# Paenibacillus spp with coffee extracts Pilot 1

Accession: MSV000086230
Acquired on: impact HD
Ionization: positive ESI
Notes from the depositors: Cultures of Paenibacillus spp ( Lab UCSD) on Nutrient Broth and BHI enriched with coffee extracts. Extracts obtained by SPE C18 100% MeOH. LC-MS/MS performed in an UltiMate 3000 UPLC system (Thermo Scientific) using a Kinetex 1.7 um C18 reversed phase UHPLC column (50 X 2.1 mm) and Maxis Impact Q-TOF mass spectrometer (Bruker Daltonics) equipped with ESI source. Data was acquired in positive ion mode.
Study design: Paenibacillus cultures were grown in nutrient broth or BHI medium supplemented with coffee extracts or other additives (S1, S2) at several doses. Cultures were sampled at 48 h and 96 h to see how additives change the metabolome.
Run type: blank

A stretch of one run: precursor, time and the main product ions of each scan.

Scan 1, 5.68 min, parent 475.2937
104.9642 2.1
251.0322 100.0
252.0353 14.7
307.0980 78.4
308.1022 17.0
309.1084 2.0
363.1637 53.4
364.1677 13.9
365.1685 3.0
419.2290 2.1

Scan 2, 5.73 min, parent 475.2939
104.9651 7.1
147.0945 4.2
172.9586 5.0
186.9743 2.7
207.0172 2.9
223.0482 18.7
225.0265 23.2
251.0313 100.0
252.0353 16.8
253.0349 3.0
254.9730 3.4
269.0490 2.5
281.0382 5.6
284.9971 4.6
299.0497 16.0
307.0980 91.6
308.1023 15.7
323.1425 2.3
355.0604 2.3
363.1635 57.3
364.1676 15.7
365.1738 4.9
420.2292 2.2

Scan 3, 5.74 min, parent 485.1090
104.9635 0.7
128.9285 0.5
186.9740 0.7
207.0178 1.2
209.0143 0.6
223.0459 2.3
224.0455 1.8
225.0278 4.0
226.0293 1.8
227.0253 5.9
228.0102 0.7
228.0274 0.6
229.0076 1.3
283.0393 2.5
284.0297 0.5
285.0193 0.6
299.0496 1.8
300.0519 3.0
301.0483 5.2
302.0487 0.9
357.0577 0.8
482.2892 0.5
485.1083 100.0

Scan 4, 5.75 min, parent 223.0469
73.0144 7.5
132.9885 3.9
151.0024 5.8
169.0126 9.9
189.0056 3.0
190.9812 75.5
191.9837 6.0
192.9805 8.7
194.9774 4.1
196.9586 6.7
198.9517 3.1
198.9683 2.8
207.0137 50.3
208.0143 6.4
208.9937 100.0
209.9937 15.8
210.9919 11.5
214.9698 5.3

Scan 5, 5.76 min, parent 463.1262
73.0138 2.9
149.0212 7.1
167.0339 6.9
207.0145 24.0
208.0146 5.1
208.9970 2.4
209.0107 2.8
223.0469 54.0
224.0479 13.9
225.0266 99.9
226.0272 24.4
227.0218 12.1
265.0062 3.9
266.9856 7.2
267.9869 2.6
281.0380 33.5
282.0387 11.7
283.0203 11.2
284.0188 3.8
284.9973 16.0
285.9973 4.4
286.9952 2.6
297.0701 4.0
299.0499 100.0
300.0508 32.3
301.0485 16.7
302.0481 3.2
355.0608 7.4
356.0614 3.4

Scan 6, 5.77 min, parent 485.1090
90.9452 0.5
104.9621 0.8
149.0272 0.7
167.0316 0.5
186.9775 0.9
207.0125 0.7
208.0143 1.8
223.0481 3.1
224.0486 1.9
225.0312 3.3
226.0288 1.9
227.0253 3.8
228.0253 0.5
228.9989 0.5
252.0258 1.1
261.0230 0.9
281.0418 0.9
282.0363 0.6
283.0340 2.1
285.0222 0.7
287.9955 0.5
299.0508 2.7
300.0505 2.8
301.0481 5.0
302.0488 2.4
303.0437 0.7
357.0642 0.6
358.0580 0.6
361.0141 0.7
485.1083 100.0

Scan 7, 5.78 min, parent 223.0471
73.0138 4.2
132.9867 3.2
151.0020 4.9
162.9478 2.8
164.9631 3.5
165.0193 3.0
169.0134 9.3
178.9445 3.2
180.9603 2.8
190.9815 55.2
191.9810 9.7
192.9811 6.2
196.9565 7.2
207.0145 48.2
208.0161 4.4
208.9939 100.0
209.9953 6.1
210.9898 8.5
214.9683 5.8

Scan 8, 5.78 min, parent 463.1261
73.0141 3.5
149.0213 7.3
167.0338 6.8
207.0145 21.8
208.0148 4.6
223.0468 52.6
224.0474 12.6
225.0266 100.0
226.0268 23.1
227.0227 10.6
265.0063 3.9
266.9857 6.4
281.0386 32.4
282.0380 9.8
283.0219 10.7
284.0211 3.0
284.9980 14.3
285.9975 4.2
297.0703 3.3
299.0498 97.1
300.0507 31.4
301.0482 14.4
302.0482 3.0
355.0607 7.9
356.0606 3.0

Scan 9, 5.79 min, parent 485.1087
104.9644 1.2
128.9262 0.8
167.0315 1.0
172.9582 1.4
182.9328 0.6
186.9760 0.7
207.0129 0.7
209.0158 1.3
223.0459 1.7
224.0463 1.9
225.0297 3.5
226.0260 1.7
227.0240 4.4
228.0216 0.5
283.0372 1.3
284.0334 0.8
285.0001 0.8
286.9924 0.8
299.0497 2.8
300.0520 2.4
301.0479 4.6
302.0491 1.6
357.0547 0.5
485.1080 100.0

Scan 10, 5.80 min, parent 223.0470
73.0141 6.6
91.0277 4.8
118.9734 3.9
132.9892 2.7
136.9826 3.9
151.0012 6.5
154.9963 3.2
162.9464 2.8
164.9630 3.8
169.0141 7.2
170.9934 3.7
189.0019 4.4
190.9813 70.9
191.9829 3.9
192.9780 4.5
194.9737 4.7
196.9545 10.6
198.9708 3.1
207.0144 53.7
208.0155 4.5
208.9943 100.0
209.9936 9.6
210.9907 6.4
214.9703 6.1

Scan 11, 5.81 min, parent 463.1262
73.0145 4.3
149.0212 7.1
167.0334 6.0
207.0144 19.6
208.0155 4.0
208.9945 3.0
223.0471 50.6
224.0483 12.7
225.0265 100.0
226.0271 24.8
227.0218 10.7
265.0059 2.9
266.9851 6.3
281.0382 30.3
282.0383 9.8
283.0196 11.4
284.0193 3.3
284.9975 13.1
285.9984 4.5
286.9965 2.7
297.0732 3.9
299.0502 91.7
300.0500 29.8
301.0480 16.2
302.0498 2.4
355.0611 6.4
356.0611 2.0

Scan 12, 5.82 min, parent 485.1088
104.9643 4.5
182.9330 2.6
186.9747 4.0
223.0509 3.8
225.0257 5.5
227.0247 6.1
299.0533 2.8
301.0466 3.6
485.1062 100.0
